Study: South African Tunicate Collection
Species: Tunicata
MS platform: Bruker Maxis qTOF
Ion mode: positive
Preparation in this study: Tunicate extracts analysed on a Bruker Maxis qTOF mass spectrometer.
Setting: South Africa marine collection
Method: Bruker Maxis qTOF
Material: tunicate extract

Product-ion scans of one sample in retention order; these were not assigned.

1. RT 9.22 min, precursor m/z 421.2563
| mz | Abundance |
| :-: | :-: |
| 421.256 | 100 |
| 153.055 | 13 |
| 342.279 | 6 |
| 125.059 | 3 |
| 127.115 | 2 |
| 171.065 | 2 |
| 388.284 | 2 |
| 389.283 | 2 |
| 249.108 | 2 |
| 419.263 | 2 |
| 251.235 | 2 |
| 309.136 | 2 |
| 343.275 | 2 |
| 239.134 | 2 |
| 171.137 | 2 |
| 135.044 | 2 |
| 344.287 | 2 |
| 154.057 | 2 |

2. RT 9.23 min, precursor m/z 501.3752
| mz | Abundance |
| :-: | :-: |
| 501.373 | 100 |
| 251.235 | 72 |
| 252.236 | 16 |
| 249.221 | 14 |
| 197.104 | 13 |
| 236.127 | 12 |
| 151.077 | 9 |
| 235.174 | 7 |
| 227.132 | 7 |
| 267.235 | 6 |
| 197.082 | 6 |
| 128.065 | 6 |
| 340.104 | 6 |
| 159.113 | 6 |
| 263.111 | 6 |
| 348.192 | 6 |
| 483.329 | 5 |
| 195.169 | 5 |

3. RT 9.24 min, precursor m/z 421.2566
| mz | Abundance |
| :-: | :-: |
| 421.256 | 100 |
| 153.053 | 8 |
| 125.059 | 6 |
| 171.135 | 4 |
| 171.063 | 4 |
| 342.277 | 3 |
| 171.097 | 3 |
| 389.288 | 2 |
| 144.039 | 2 |
| 281.193 | 2 |
| 361.231 | 2 |
| 293.133 | 2 |
| 238.240 | 2 |
| 286.201 | 2 |
| 328.281 | 2 |
| 227.123 | 2 |
| 269.242 | 2 |
| 135.046 | 2 |

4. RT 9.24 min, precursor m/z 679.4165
| mz | Abundance |
| :-: | :-: |
| 679.419 | 100 |
| 339.253 | 7 |
| 337.103 | 6 |
| 184.073 | 6 |
| 676.397 | 5 |
| 334.174 | 5 |
| 365.133 | 5 |
| 577.353 | 5 |
| 366.147 | 4 |
| 372.216 | 4 |
| 545.314 | 4 |
| 431.312 | 4 |
| 379.257 | 3 |
| 523.325 | 3 |
| 311.283 | 3 |
| 677.475 | 3 |
| 397.274 | 3 |
| 363.220 | 3 |

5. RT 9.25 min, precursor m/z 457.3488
| mz | Abundance |
| :-: | :-: |
| 457.348 | 100 |
| 251.236 | 19 |
| 455.296 | 15 |
| 237.223 | 11 |
| 209.198 | 7 |
| 223.203 | 6 |
| 440.314 | 6 |
| 454.291 | 6 |
| 439.306 | 6 |
| 258.717 | 6 |
| 139.150 | 5 |
| 277.971 | 5 |
| 157.107 | 5 |
| 167.180 | 5 |
| 273.233 | 5 |
| 184.076 | 4 |
| 252.249 | 4 |
| 409.305 | 4 |

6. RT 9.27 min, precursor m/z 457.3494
| mz | Abundance |
| :-: | :-: |
| 457.349 | 100 |
| 251.238 | 26 |
| 455.297 | 19 |
| 209.154 | 9 |
| 139.146 | 8 |
| 207.184 | 7 |
| 209.188 | 7 |
| 441.355 | 7 |
| 205.124 | 6 |
| 313.282 | 6 |
| 97.100 | 5 |
| 111.084 | 5 |
| 125.096 | 5 |
| 149.093 | 5 |
| 270.214 | 5 |
| 415.202 | 5 |
| 252.234 | 4 |
| 339.289 | 4 |

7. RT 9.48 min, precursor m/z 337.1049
| mz | Abundance |
| :-: | :-: |
| 337.104 | 100 |
| 335.213 | 16 |
| 335.286 | 15 |
| 335.258 | 10 |
| 335.185 | 9 |
| 184.102 | 9 |
| 319.254 | 7 |
| 149.027 | 6 |
| 321.315 | 6 |
| 249.142 | 6 |
| 334.281 | 6 |

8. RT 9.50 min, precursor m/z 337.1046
| mz | Abundance |
| :-: | :-: |
| 337.105 | 100 |
| 335.290 | 17 |
| 335.220 | 17 |
| 335.249 | 11 |
| 293.171 | 10 |
| 294.177 | 9 |
| 320.300 | 7 |
| 163.147 | 7 |
| 317.289 | 7 |
| 335.184 | 6 |
| 334.324 | 6 |

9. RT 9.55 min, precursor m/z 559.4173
| mz | Abundance |
| :-: | :-: |
| 559.415 | 100 |
| 557.380 | 10 |
| 539.451 | 8 |
| 489.779 | 6 |
| 205.128 | 6 |
| 357.067 | 5 |
| 287.008 | 4 |
| 323.263 | 4 |
| 557.339 | 4 |

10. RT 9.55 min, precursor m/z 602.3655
| mz | Abundance |
| :-: | :-: |
| 602.365 | 100 |
| 274.144 | 25 |
| 246.148 | 23 |
| 325.270 | 21 |
| 219.137 | 15 |
| 184.078 | 11 |
| 297.238 | 11 |
| 542.339 | 11 |
| 292.158 | 10 |
| 339.242 | 10 |
| 482.325 | 9 |
| 430.211 | 9 |
| 145.063 | 9 |
| 313.270 | 9 |
| 201.127 | 9 |
| 269.195 | 9 |
| 91.940 | 8 |
| 379.267 | 8 |

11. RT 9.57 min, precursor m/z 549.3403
| mz | Abundance |
| :-: | :-: |
| 549.338 | 100 |
| 377.192 | 22 |
| 378.234 | 20 |
| 179.073 | 16 |
| 489.326 | 15 |
| 547.402 | 12 |
| 285.007 | 11 |
| 547.369 | 11 |
| 490.319 | 11 |
| 371.102 | 10 |
| 225.045 | 10 |
| 191.067 | 10 |
| 355.064 | 9 |
| 359.274 | 8 |
| 508.614 | 8 |
| 435.197 | 8 |
| 547.485 | 8 |
| 294.173 | 7 |

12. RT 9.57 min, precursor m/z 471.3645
| mz | Abundance |
| :-: | :-: |
| 471.362 | 100 |
| 469.352 | 8 |
| 469.318 | 7 |
| 427.774 | 7 |
| 245.054 | 6 |
| 344.209 | 6 |
| 341.205 | 6 |
| 184.073 | 5 |
| 469.442 | 5 |
| 228.240 | 5 |

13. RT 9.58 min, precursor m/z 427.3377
| mz | Abundance |
| :-: | :-: |
| 427.341 | 100 |
| 278.175 | 27 |
| 222.112 | 19 |
| 223.113 | 16 |
| 176.107 | 15 |
| 318.175 | 14 |
| 296.183 | 12 |
| 148.116 | 12 |
| 425.218 | 11 |
| 171.086 | 10 |
| 194.110 | 9 |
| 330.063 | 9 |
| 327.281 | 8 |
| 204.100 | 7 |
| 167.125 | 7 |
| 329.243 | 7 |
| 425.309 | 7 |
| 152.069 | 6 |

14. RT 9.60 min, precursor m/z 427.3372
| mz | Abundance |
| :-: | :-: |
| 427.337 | 100 |
| 222.113 | 21 |
| 148.112 | 16 |
| 176.106 | 15 |
| 194.115 | 14 |
| 278.173 | 14 |
| 240.119 | 13 |
| 425.287 | 12 |
| 424.764 | 12 |
| 102.095 | 11 |
| 151.071 | 10 |
| 185.097 | 10 |
| 214.137 | 9 |
| 212.203 | 9 |
| 387.249 | 9 |
| 204.107 | 8 |
| 294.179 | 8 |
| 369.255 | 7 |

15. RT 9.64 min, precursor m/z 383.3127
| mz | Abundance |
| :-: | :-: |
| 383.312 | 100 |
| 381.330 | 5 |
| 381.291 | 5 |
| 360.264 | 4 |
| 133.103 | 4 |
| 198.141 | 4 |
| 283.189 | 3 |
| 381.217 | 2 |

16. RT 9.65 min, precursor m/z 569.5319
| mz | Abundance |
| :-: | :-: |
| 569.531 | 100 |
| 567.327 | 17 |
| 159.081 | 13 |
| 203.069 | 12 |
| 313.289 | 11 |
| 552.527 | 10 |
| 482.218 | 9 |
| 547.495 | 9 |
| 135.049 | 8 |
| 145.127 | 8 |
| 567.392 | 8 |
| 119.073 | 8 |
| 141.166 | 8 |
| 192.047 | 8 |
| 450.886 | 8 |
| 177.099 | 7 |
| 317.244 | 7 |
| 136.116 | 7 |

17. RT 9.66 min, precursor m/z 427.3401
| mz | Abundance |
| :-: | :-: |
| 427.339 | 100 |
| 425.324 | 3 |
| 425.256 | 2 |
| 183.113 | 2 |
| 407.361 | 2 |
| 416.869 | 2 |
| 355.243 | 2 |
| 273.223 | 2 |
| 178.095 | 2 |
| 425.218 | 1 |
| 294.971 | 1 |
| 295.975 | 1 |
| 351.056 | 1 |

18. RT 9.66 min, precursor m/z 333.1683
| mz | Abundance |
| :-: | :-: |
| 333.166 | 100 |
| 331.262 | 15 |
| 313.265 | 10 |
| 331.221 | 9 |
| 161.101 | 9 |
| 140.116 | 8 |
| 61.924 | 8 |
| 128.074 | 8 |
| 316.270 | 8 |
| 137.072 | 7 |
| 285.265 | 7 |
| 195.136 | 7 |
| 149.061 | 6 |
| 151.112 | 5 |
| 303.224 | 5 |

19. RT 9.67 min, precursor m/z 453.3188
| mz | Abundance |
| :-: | :-: |
| 453.318 | 100 |
| 451.298 | 51 |
| 227.235 | 42 |
| 155.067 | 8 |
| 63.032 | 8 |
| 233.116 | 8 |
| 358.328 | 8 |
| 231.173 | 7 |
| 439.338 | 7 |
| 451.221 | 6 |
| 450.323 | 6 |
| 435.318 | 6 |
| 393.380 | 5 |
| 299.264 | 5 |

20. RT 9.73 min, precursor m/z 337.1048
| mz | Abundance |
| :-: | :-: |
| 337.106 | 100 |
| 335.182 | 13 |
| 335.227 | 12 |
| 109.104 | 12 |
| 299.234 | 9 |
| 307.270 | 8 |
| 259.168 | 8 |
| 316.759 | 7 |
| 244.217 | 7 |
| 139.123 | 6 |
| 293.166 | 6 |
| 307.743 | 6 |
| 335.287 | 5 |
| 123.112 | 5 |
| 317.286 | 5 |
| 277.244 | 4 |
| 303.298 | 4 |

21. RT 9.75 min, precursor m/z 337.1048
| mz | Abundance |
| :-: | :-: |
| 337.102 | 100 |
| 335.297 | 22 |
| 335.179 | 12 |
| 279.260 | 9 |
| 199.111 | 8 |
| 249.150 | 7 |
| 335.223 | 7 |
| 320.293 | 6 |
| 308.263 | 6 |
| 293.169 | 5 |
| 321.317 | 5 |

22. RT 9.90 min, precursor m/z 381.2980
| mz | Abundance |
| :-: | :-: |
| 381.298 | 100 |
| 184.074 | 5 |
| 309.264 | 5 |
| 379.269 | 5 |
| 172.099 | 4 |
| 324.271 | 4 |
| 362.324 | 3 |

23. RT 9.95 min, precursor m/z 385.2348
| mz | Abundance |
| :-: | :-: |
| 385.237 | 100 |
| 383.308 | 23 |
| 184.081 | 11 |
| 137.061 | 10 |
| 381.303 | 8 |
| 383.462 | 8 |
| 284.243 | 7 |
| 293.287 | 5 |
| 382.323 | 5 |

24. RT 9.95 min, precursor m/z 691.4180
| mz | Abundance |
| :-: | :-: |
| 691.418 | 100 |
| 333.167 | 16 |
| 353.303 | 12 |
| 688.392 | 11 |
| 184.077 | 10 |
| 656.628 | 9 |
| 381.299 | 9 |
| 313.276 | 8 |
| 334.168 | 8 |
| 312.294 | 8 |
| 675.429 | 8 |
| 689.399 | 8 |
| 355.727 | 7 |
| 335.248 | 6 |
| 137.135 | 6 |
| 306.195 | 6 |
| 281.125 | 5 |
| 337.104 | 5 |

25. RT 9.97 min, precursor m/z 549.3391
| mz | Abundance |
| :-: | :-: |
| 549.340 | 100 |
| 179.070 | 12 |
| 185.081 | 10 |
| 437.207 | 9 |
| 189.054 | 9 |
| 547.427 | 8 |
| 489.317 | 8 |
| 269.103 | 8 |
| 251.091 | 7 |
| 134.076 | 7 |
| 280.293 | 7 |
| 317.244 | 7 |
| 165.168 | 7 |
| 285.244 | 7 |
| 241.100 | 6 |
| 546.371 | 6 |
| 167.075 | 6 |
| 226.084 | 6 |

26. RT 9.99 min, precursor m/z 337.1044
| mz | Abundance |
| :-: | :-: |
| 337.103 | 100 |
| 238.142 | 9 |
| 129.931 | 7 |
| 334.303 | 7 |
| 335.147 | 6 |
| 280.261 | 5 |
| 335.292 | 5 |
| 182.149 | 5 |
| 335.252 | 5 |

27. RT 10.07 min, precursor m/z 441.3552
| mz | Abundance |
| :-: | :-: |
| 441.354 | 100 |
| 181.051 | 12 |
| 438.323 | 9 |
| 362.701 | 9 |
| 255.122 | 8 |
| 189.126 | 7 |
| 256.121 | 7 |
| 439.278 | 7 |
| 439.336 | 6 |

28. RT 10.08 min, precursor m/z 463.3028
| mz | Abundance |
| :-: | :-: |
| 463.303 | 100 |
| 352.180 | 8 |
| 445.363 | 7 |
| 351.184 | 7 |
| 195.179 | 6 |
| 461.228 | 5 |

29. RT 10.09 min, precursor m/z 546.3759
| mz | Abundance |
| :-: | :-: |
| 546.377 | 100 |
| 225.077 | 36 |
| 185.080 | 31 |
| 167.066 | 21 |
| 544.373 | 21 |
| 207.066 | 17 |
| 179.073 | 16 |
| 183.069 | 16 |
| 133.066 | 15 |
| 163.078 | 14 |
| 121.064 | 13 |
| 139.076 | 13 |
| 358.283 | 13 |
| 225.118 | 12 |
| 281.131 | 11 |
| 218.167 | 11 |
| 162.059 | 11 |
| 377.191 | 11 |

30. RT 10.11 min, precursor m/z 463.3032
| mz | Abundance |
| :-: | :-: |
| 463.303 | 100 |
| 351.177 | 5 |
| 460.313 | 4 |
| 200.061 | 3 |
| 375.250 | 3 |
| 386.279 | 3 |
| 286.245 | 3 |
| 414.178 | 3 |
| 447.366 | 2 |

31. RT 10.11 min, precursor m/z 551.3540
| mz | Abundance |
| :-: | :-: |
| 549.341 | 100 |
| 551.355 | 93 |
| 207.063 | 15 |
| 183.063 | 10 |
| 184.078 | 10 |
| 225.073 | 9 |
| 185.082 | 9 |
| 201.076 | 8 |
| 548.385 | 8 |
| 167.066 | 7 |
| 379.217 | 7 |
| 489.315 | 7 |
| 313.134 | 6 |
| 251.084 | 6 |
| 319.198 | 6 |
| 549.453 | 6 |
| 222.072 | 6 |
| 439.233 | 6 |

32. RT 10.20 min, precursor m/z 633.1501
| mz | Abundance |
| :-: | :-: |
| 633.148 | 100 |
| 293.172 | 39 |
| 631.399 | 28 |
| 294.170 | 16 |
| 266.141 | 15 |
| 373.099 | 13 |
| 225.046 | 13 |
| 248.124 | 13 |
| 267.997 | 11 |
| 281.050 | 11 |
| 161.131 | 11 |
| 284.153 | 11 |
| 282.054 | 10 |
| 299.059 | 10 |
| 371.099 | 10 |
| 165.087 | 10 |
| 205.129 | 10 |
| 400.252 | 10 |

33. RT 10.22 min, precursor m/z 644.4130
| mz | Abundance |
| :-: | :-: |
| 644.415 | 100 |
| 234.150 | 27 |
| 584.393 | 24 |
| 474.282 | 20 |
| 280.155 | 18 |
| 274.142 | 16 |
| 534.298 | 16 |
| 235.148 | 15 |
| 302.138 | 14 |
| 472.270 | 14 |
| 586.407 | 14 |
| 362.155 | 14 |
| 246.151 | 12 |
| 262.142 | 12 |
| 223.098 | 12 |
| 532.282 | 11 |
| 216.137 | 11 |
| 105.076 | 9 |

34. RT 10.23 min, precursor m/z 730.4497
| mz | Abundance |
| :-: | :-: |
| 730.450 | 100 |
| 184.073 | 32 |
| 672.448 | 22 |
| 346.164 | 17 |
| 306.173 | 16 |
| 670.424 | 13 |
| 324.197 | 13 |
| 498.284 | 11 |
| 288.157 | 11 |
| 671.421 | 10 |
| 301.161 | 10 |
| 282.151 | 9 |
| 499.288 | 9 |
| 214.158 | 8 |
| 300.164 | 8 |
| 619.356 | 8 |
| 135.112 | 8 |
| 614.357 | 8 |

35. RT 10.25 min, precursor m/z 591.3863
| mz | Abundance |
| :-: | :-: |
| 591.384 | 100 |
| 574.528 | 9 |
| 449.398 | 8 |
| 479.259 | 7 |
| 576.484 | 6 |
| 192.080 | 6 |
| 558.396 | 6 |
| 575.530 | 6 |
| 448.238 | 5 |
| 570.425 | 5 |
| 480.259 | 5 |
| 233.166 | 5 |
| 312.253 | 4 |
| 589.442 | 4 |
| 181.153 | 4 |

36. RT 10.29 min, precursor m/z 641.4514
| mz | Abundance |
| :-: | :-: |
| 641.450 | 100 |
| 639.434 | 59 |
| 477.318 | 52 |
| 472.262 | 51 |
| 278.138 | 48 |
| 216.141 | 40 |
| 474.283 | 39 |
| 280.152 | 35 |
| 340.176 | 35 |
| 365.193 | 35 |
| 586.404 | 35 |
| 234.149 | 31 |
| 532.287 | 30 |
| 262.152 | 28 |
| 313.279 | 25 |
| 355.161 | 24 |
| 478.325 | 24 |
| 584.393 | 24 |

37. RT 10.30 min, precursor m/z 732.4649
| mz | Abundance |
| :-: | :-: |
| 732.467 | 100 |
| 184.074 | 43 |
| 730.447 | 30 |
| 306.169 | 25 |
| 388.172 | 18 |
| 288.157 | 17 |
| 270.147 | 15 |
| 730.569 | 14 |
| 729.494 | 13 |
| 261.149 | 13 |
| 672.436 | 13 |
| 216.100 | 12 |
| 477.319 | 12 |
| 729.447 | 11 |
| 260.165 | 11 |
| 307.166 | 11 |
| 478.321 | 10 |
| 610.406 | 10 |

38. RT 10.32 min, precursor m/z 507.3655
| mz | Abundance |
| :-: | :-: |
| 507.364 | 100 |
| 505.336 | 6 |
| 171.065 | 5 |
| 505.372 | 5 |
| 311.297 | 5 |
| 195.101 | 4 |
| 147.082 | 4 |

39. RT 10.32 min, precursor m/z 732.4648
| mz | Abundance |
| :-: | :-: |
| 732.464 | 100 |
| 184.072 | 60 |
| 306.170 | 26 |
| 560.307 | 14 |
| 242.158 | 14 |
| 270.143 | 13 |
| 477.324 | 12 |
| 300.159 | 12 |
| 730.464 | 12 |
| 729.503 | 12 |
| 260.162 | 12 |
| 364.195 | 11 |
| 244.167 | 11 |
| 288.158 | 11 |
| 289.163 | 11 |
| 673.437 | 10 |
| 185.071 | 10 |
| 485.369 | 9 |

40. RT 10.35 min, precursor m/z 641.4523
| mz | Abundance |
| :-: | :-: |
| 641.445 | 100 |
| 477.320 | 45 |
| 280.157 | 40 |
| 232.139 | 25 |
| 586.404 | 25 |
| 478.323 | 23 |
| 262.142 | 23 |
| 216.100 | 22 |
| 578.456 | 19 |
| 472.268 | 19 |
| 317.180 | 18 |
| 251.127 | 18 |
| 414.264 | 18 |
| 234.151 | 17 |
| 325.242 | 17 |
| 189.124 | 16 |
| 189.147 | 16 |
| 638.406 | 16 |

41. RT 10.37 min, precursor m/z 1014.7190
| mz | Abundance |
| :-: | :-: |
| 560.391 | 100 |
| 561.394 | 36 |
| 477.316 | 15 |
| 558.373 | 10 |
| 563.350 | 10 |
| 564.363 | 7 |
| 500.366 | 7 |
| 559.380 | 6 |
| 562.398 | 6 |
| 478.312 | 4 |
| 559.512 | 3 |
| 560.909 | 2 |
| 448.263 | 2 |

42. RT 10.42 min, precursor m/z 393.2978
| mz | Abundance |
| :-: | :-: |
| 149.023 | 100 |
| 393.297 | 65 |
| 167.034 | 18 |
| 150.027 | 13 |
| 391.279 | 13 |
| 279.160 | 6 |
| 121.028 | 4 |
| 153.055 | 2 |
| 335.276 | 2 |

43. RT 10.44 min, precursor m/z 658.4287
| mz | Abundance |
| :-: | :-: |
| 658.427 | 100 |
| 292.153 | 16 |
| 246.148 | 14 |
| 598.405 | 12 |
| 274.142 | 11 |
| 486.282 | 10 |
| 219.137 | 7 |
| 426.258 | 7 |
| 546.306 | 7 |
| 256.128 | 7 |
| 314.134 | 7 |
| 223.141 | 6 |
| 381.272 | 6 |
| 487.293 | 6 |
| 275.145 | 6 |
| 228.140 | 5 |
| 599.400 | 5 |
| 434.175 | 5 |

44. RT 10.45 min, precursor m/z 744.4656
| mz | Abundance |
| :-: | :-: |
| 744.465 | 100 |
| 318.170 | 26 |
| 685.473 | 14 |
| 336.179 | 14 |
| 624.414 | 13 |
| 272.164 | 13 |
| 572.309 | 11 |
| 355.145 | 10 |
| 184.076 | 10 |
| 413.268 | 9 |
| 353.303 | 8 |
| 742.493 | 8 |
| 625.449 | 8 |
| 491.347 | 8 |
| 172.060 | 7 |
| 254.148 | 7 |
| 255.143 | 7 |
| 664.485 | 7 |

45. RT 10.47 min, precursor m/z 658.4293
| mz | Abundance |
| :-: | :-: |
| 658.429 | 100 |
| 274.144 | 18 |
| 292.154 | 17 |
| 598.405 | 12 |
| 246.149 | 11 |
| 486.281 | 10 |
| 374.158 | 7 |
| 228.139 | 7 |
| 426.261 | 7 |
| 310.167 | 5 |
| 247.153 | 5 |
| 538.386 | 5 |
| 275.147 | 4 |
| 546.302 | 4 |
| 599.413 | 4 |
| 487.284 | 4 |
| 256.134 | 4 |
| 219.141 | 3 |

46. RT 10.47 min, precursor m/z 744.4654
| mz | Abundance |
| :-: | :-: |
| 744.462 | 100 |
| 184.072 | 25 |
| 318.171 | 20 |
| 379.222 | 19 |
| 686.490 | 16 |
| 249.153 | 13 |
| 336.177 | 11 |
| 685.470 | 11 |
| 626.436 | 10 |
| 663.483 | 10 |
| 272.162 | 10 |
| 355.286 | 9 |
| 273.150 | 9 |
| 355.143 | 8 |
| 512.306 | 8 |
| 741.497 | 8 |
| 742.509 | 8 |
| 491.348 | 8 |

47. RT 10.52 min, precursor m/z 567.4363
| mz | Abundance |
| :-: | :-: |
| 266.140 | 100 |
| 248.127 | 77 |
| 202.124 | 48 |
| 378.263 | 42 |
| 400.244 | 24 |
| 460.266 | 22 |
| 267.141 | 21 |
| 175.110 | 20 |
| 174.129 | 17 |
| 512.367 | 16 |
| 379.274 | 14 |
| 203.122 | 13 |
| 220.132 | 13 |
| 221.116 | 12 |
| 230.119 | 12 |
| 317.172 | 12 |
| 348.143 | 11 |
| 288.127 | 9 |

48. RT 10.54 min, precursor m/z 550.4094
| mz | Abundance |
| :-: | :-: |
| 248.128 | 100 |
| 266.140 | 85 |
| 202.122 | 54 |
| 174.128 | 30 |
| 249.130 | 24 |
| 225.122 | 23 |
| 267.141 | 22 |
| 378.265 | 20 |
| 175.110 | 19 |
| 157.098 | 18 |
| 355.258 | 16 |
| 193.120 | 14 |
| 220.134 | 14 |
| 379.261 | 13 |
| 467.391 | 12 |
| 203.118 | 11 |
| 147.117 | 11 |
| 221.115 | 9 |

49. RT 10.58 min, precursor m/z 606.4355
| mz | Abundance |
| :-: | :-: |
| 606.434 | 100 |
| 276.161 | 41 |
| 258.149 | 27 |
| 336.182 | 18 |
| 217.121 | 14 |
| 322.164 | 13 |
| 434.286 | 13 |
| 190.125 | 12 |
| 295.158 | 12 |
| 604.420 | 12 |
| 259.151 | 11 |
| 245.120 | 11 |
| 448.306 | 10 |
| 604.540 | 10 |
| 121.097 | 10 |
| 149.097 | 9 |
| 161.129 | 9 |
| 233.156 | 9 |

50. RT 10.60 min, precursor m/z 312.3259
| mz | Abundance |
| :-: | :-: |
| 312.326 | 100 |
| 209.120 | 6 |
| 191.104 | 4 |
| 293.171 | 3 |
| 310.311 | 3 |
| 273.224 | 3 |
| 117.068 | 3 |
| 153.057 | 3 |
| 237.114 | 3 |
| 310.260 | 2 |
| 207.118 | 2 |
| 255.119 | 2 |
| 102.090 | 2 |

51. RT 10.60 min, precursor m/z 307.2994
| mz | Abundance |
| :-: | :-: |
| 307.298 | 100 |
| 305.292 | 21 |
| 305.160 | 16 |
| 153.129 | 12 |
| 165.055 | 9 |
| 163.155 | 7 |
| 255.105 | 7 |
| 149.131 | 5 |
| 289.286 | 5 |

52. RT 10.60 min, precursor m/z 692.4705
| mz | Abundance |
| :-: | :-: |
| 692.467 | 100 |
| 632.442 | 25 |
| 520.323 | 16 |
| 184.073 | 13 |
| 368.273 | 13 |
| 580.350 | 12 |
| 284.153 | 10 |
| 633.448 | 10 |
| 688.491 | 10 |
| 689.504 | 10 |
| 521.335 | 9 |
| 632.492 | 7 |
| 690.523 | 7 |
| 228.083 | 7 |
| 340.208 | 7 |
| 238.144 | 7 |
| 450.283 | 6 |
| 145.087 | 6 |

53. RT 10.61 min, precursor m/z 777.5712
| mz | Abundance |
| :-: | :-: |
| 184.072 | 100 |
| 777.568 | 63 |
| 591.570 | 23 |
| 592.570 | 7 |
| 491.329 | 6 |
| 774.524 | 5 |
| 133.088 | 5 |
| 232.853 | 5 |
| 412.219 | 5 |
| 606.405 | 5 |
| 352.283 | 4 |
| 185.076 | 4 |
| 413.271 | 4 |
| 773.567 | 4 |
| 775.429 | 4 |
| 763.578 | 3 |
| 775.540 | 3 |
| 693.993 | 3 |

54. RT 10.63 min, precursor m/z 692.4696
| mz | Abundance |
| :-: | :-: |
| 692.470 | 100 |
| 632.450 | 25 |
| 689.504 | 22 |
| 450.281 | 17 |
| 228.083 | 14 |
| 184.073 | 12 |
| 302.162 | 11 |
| 284.148 | 10 |
| 690.516 | 9 |
| 520.325 | 9 |
| 580.345 | 9 |
| 522.391 | 8 |
| 183.065 | 8 |
| 340.208 | 7 |
| 182.084 | 7 |
| 396.275 | 7 |
| 355.259 | 7 |
| 368.277 | 7 |

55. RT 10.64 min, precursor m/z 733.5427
| mz | Abundance |
| :-: | :-: |
| 733.543 | 100 |
| 184.072 | 31 |
| 731.601 | 16 |
| 185.075 | 14 |
| 730.441 | 14 |
| 124.998 | 9 |
| 730.556 | 9 |
| 501.245 | 7 |
| 307.224 | 7 |
| 312.357 | 7 |
| 731.409 | 7 |
| 476.060 | 7 |
| 591.519 | 7 |
| 339.274 | 7 |
| 168.075 | 6 |
| 359.256 | 5 |
| 397.153 | 5 |
| 731.501 | 5 |

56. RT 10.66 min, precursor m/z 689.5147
| mz | Abundance |
| :-: | :-: |
| 689.514 | 100 |
| 687.469 | 14 |
| 184.072 | 11 |
| 608.430 | 9 |
| 633.449 | 7 |
| 581.327 | 7 |
| 632.447 | 7 |
| 285.253 | 6 |
| 417.178 | 6 |
| 216.923 | 6 |
| 327.978 | 6 |
| 669.513 | 6 |
| 282.270 | 6 |
| 191.108 | 6 |
| 525.275 | 5 |
| 211.060 | 5 |
| 360.037 | 4 |
| 585.374 | 4 |

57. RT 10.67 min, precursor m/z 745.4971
| mz | Abundance |
| :-: | :-: |
| 745.493 | 100 |
| 184.074 | 18 |
| 491.351 | 15 |
| 686.474 | 15 |
| 625.466 | 14 |
| 685.471 | 13 |
| 333.216 | 13 |
| 379.222 | 13 |
| 337.177 | 12 |
| 492.338 | 11 |
| 380.219 | 9 |
| 295.168 | 9 |
| 277.157 | 9 |
| 529.358 | 8 |
| 409.307 | 8 |
| 664.502 | 8 |
| 513.341 | 8 |
| 687.499 | 7 |

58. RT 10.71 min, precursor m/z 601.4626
| mz | Abundance |
| :-: | :-: |
| 601.463 | 100 |
| 304.159 | 8 |
| 505.372 | 6 |
| 276.152 | 6 |
| 120.082 | 5 |
| 371.243 | 5 |
| 586.471 | 5 |
| 597.836 | 5 |
| 598.441 | 5 |
| 216.134 | 5 |
| 599.405 | 5 |
| 266.276 | 5 |
| 365.125 | 4 |
| 337.107 | 4 |
| 522.428 | 4 |
| 421.253 | 3 |

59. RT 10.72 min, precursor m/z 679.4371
| mz | Abundance |
| :-: | :-: |
| 677.492 | 100 |
| 679.438 | 60 |
| 677.420 | 56 |
| 239.090 | 41 |
| 237.075 | 19 |
| 193.084 | 12 |
| 221.080 | 11 |
| 279.084 | 11 |
| 191.073 | 11 |
| 184.073 | 8 |
| 620.419 | 8 |
| 617.401 | 8 |
| 233.080 | 7 |
| 211.099 | 7 |
| 205.086 | 7 |
| 251.089 | 7 |
| 195.098 | 7 |
| 237.112 | 7 |

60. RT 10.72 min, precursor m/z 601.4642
| mz | Abundance |
| :-: | :-: |
| 601.463 | 100 |
| 322.164 | 11 |
| 285.247 | 8 |
| 421.259 | 8 |
| 121.109 | 6 |
| 599.368 | 6 |
| 243.180 | 5 |
| 276.162 | 5 |
| 481.308 | 5 |
| 546.390 | 5 |
| 599.478 | 4 |
| 581.495 | 4 |
| 304.155 | 4 |
| 311.165 | 4 |
| 599.414 | 4 |
